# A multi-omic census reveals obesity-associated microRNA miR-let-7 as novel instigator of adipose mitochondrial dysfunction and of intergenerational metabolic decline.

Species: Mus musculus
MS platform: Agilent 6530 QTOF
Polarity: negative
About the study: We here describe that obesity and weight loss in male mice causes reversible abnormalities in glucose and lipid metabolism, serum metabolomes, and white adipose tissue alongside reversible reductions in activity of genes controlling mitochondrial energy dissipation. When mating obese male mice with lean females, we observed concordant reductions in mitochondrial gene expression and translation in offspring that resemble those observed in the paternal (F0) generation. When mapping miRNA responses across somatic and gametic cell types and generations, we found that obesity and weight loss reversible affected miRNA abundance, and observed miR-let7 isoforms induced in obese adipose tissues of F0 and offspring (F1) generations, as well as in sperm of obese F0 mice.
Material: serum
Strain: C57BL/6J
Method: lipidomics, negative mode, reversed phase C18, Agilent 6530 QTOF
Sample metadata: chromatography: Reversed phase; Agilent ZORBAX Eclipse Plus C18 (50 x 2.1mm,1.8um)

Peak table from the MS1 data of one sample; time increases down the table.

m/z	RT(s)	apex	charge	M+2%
629.028	840	1.4e3	-	-
139.009	840	1.3e3	-	-
1283.019	840	1.1e3	-	-
325.184	840	1.4e3	-	-
448.031	840	1.3e3	-	-
415.308	840	1.2e3	-	-
400.148	840	1.1e3	-	-
859.022	840	1.1e3	-	-
381.172	840	1.1e3	-	-
101.000	841	2.3e3	-	-
1094.990	841	1.3e3	-	-
303.007	841	1.3e3	-	-
174.005	841	1.2e3	-	-
594.982	841	1.2e3	-	-
170.010	841	1.1e3	-	-
283.039	841	2.7e3	-	-
529.031	841	2.3e3	-	-
568.011	841	1.3e3	-	-
580.028	841	1.1e3	-	-
299.147	842	1.1e3	-	-
189.092	842	1.1e3	-	-
978.990	842	1.1e3	-	-
394.982	842	1.1e3	-	-
706.983	842	1.1e3	-	-
1103.004	842	1.1e3	-	-
423.119	843	1.4e3	-	-
568.996	843	1.3e3	-	-
581.395	843	1.3e3	-	-
240.983	843	2.9e3	-	-
209.008	843	1.8e3	-	-
217.126	843	1.6e3	-	-
422.131	843	1.3e3	-	-
155.032	844	1.8e3	-	-
198.045	844	1.2e3	-	-
361.126	844	1.1e3	-	-
529.009	844	2.8e3	-	-
909.026	845	1.3e3	-	-
198.047	845	1.4e3	-	-
650.996	846	1.5e3	-	-
939.009	846	1.4e3	-	-
422.137	846	1.4e3	-	-
142.121	846	1.4e3	-	-
169.062	846	1.2e3	-	-
370.016	846	1.2e3	-	-
363.254	846	1.1e3	-	-
225.029	846	2.4e3	-	-
203.036	846	1.7e3	-	-
221.006	846	1.4e3	-	-
404.995	846	1.2e3	-	-
991.020	847	1.1e3	-	-
875.020	847	1.2e3	-	-
856.005	847	1.1e3	-	-
732.995	848	1.6e3	-	-
363.138	848	1.2e3	-	-
958.991	848	1.1e3	-	-
449.028	848	1.7e3	-	-
367.030	848	1.3e3	-	-
1080.998	848	1.2e3	-	-
650.016	848	1.1e3	-	-
538.028	849	1.4e3	-	-
435.167	849	1.2e3	-	-
138.024	849	1.2e3	-	-
253.035	849	1.9e3	-	-
327.115	849	1.3e3	-	-
814.997	850	1.4e3	-	-
1031.012	850	1.5e3	-	-
241.098	850	1.4e3	-	-
203.106	850	1.3e3	-	-
174.006	851	1.1e3	-	-
309.175	851	1.4e3	-	-
528.001	851	1.3e3	-	-
195.087	852	1.1e3	-	-
356.972	852	1.1e3	-	-
465.018	852	1.5e3	-	-
1119.026	853	2.0e3	-	-
775.017	853	1.7e3	-	-
239.001	853	1.4e3	-	-
217.126	853	1.4e3	-	-
306.220	853	1.1e3	-	-
821.017	853	1.1e3	-	-
233.156	853	1.1e3	-	-
1201.025	853	1.5e3	-	-
416.022	853	1.1e3	-	-
270.093	854	1.4e3	-	-
146.970	854	1.4e3	-	-
404.999	854	1.2e3	-	-
939.013	854	1.2e3	-	-
155.029	854	1.6e3	-	-
423.121	854	1.3e3	-	-
569.002	854	1.3e3	-	-
547.025	854	1.1e3	-	-
203.104	855	1.3e3	-	-
170.011	855	1.3e3	-	-
202.034	855	1.1e3	-	-
311.166	855	1.4e3	-	-
456.030	855	1.3e3	-	-
363.144	855	1.1e3	-	-
529.007	856	2.6e3	-	-
1059.018	856	1.2e3	-	-
580.026	856	1.1e3	-	-
702.031	857	1.4e3	-	-
221.004	857	1.3e3	-	-
401.135	857	1.1e3	-	-
1116.983	857	1.1e3	-	-
286.186	857	1.2e3	-	-
339.198	857	1.1e3	-	-
311.171	858	1.6e3	-	-
739.017	858	1.2e3	-	-
435.174	858	1.1e3	-	-
358.999	858	2.5e3	-	-
253.037	858	2.0e3	-	-
289.030	858	1.6e3	-	-
1648.991	858	1.1e3	-	-
1020.007	858	1.1e3	-	-
422.132	859	1.4e3	-	-
963.044	859	1.3e3	-	-
309.173	859	1.1e3	-	-
265.151	860	1.9e3	-	-
465.019	860	1.5e3	-	-
325.184	860	1.3e3	-	-
732.019	860	1.2e3	-	-
568.994	860	1.2e3	-	-
520.911	861	2.3e3	-	-
656.886	861	1.7e3	-	-
1062.012	861	1.4e3	-	-
384.938	861	1.4e3	-	-
1040.025	861	1.4e3	-	-
979.000	861	1.2e3	-	-
233.033	861	1.8e3	-	-
327.118	861	1.3e3	-	-
538.031	861	1.1e3	-	-
146.975	862	1.4e3	-	-
155.032	862	1.7e3	-	-
448.034	862	1.4e3	-	-
758.990	863	1.1e3	-	-
1024.032	863	1.1e3	-	-
875.018	863	1.1e3	-	-
225.030	863	2.3e3	-	-
531.016	863	1.4e3	-	-
383.017	863	1.1e3	-	-
487.307	864	1.8e3	-	-
465.014	864	1.4e3	-	-
322.994	864	1.2e3	-	-
382.132	864	1.2e3	-	-
1062.005	864	1.1e3	-	-
99.011	864	1.1e3	-	-
449.033	865	1.4e3	-	-
529.008	865	2.6e3	-	-
657.021	866	1.1e3	-	-
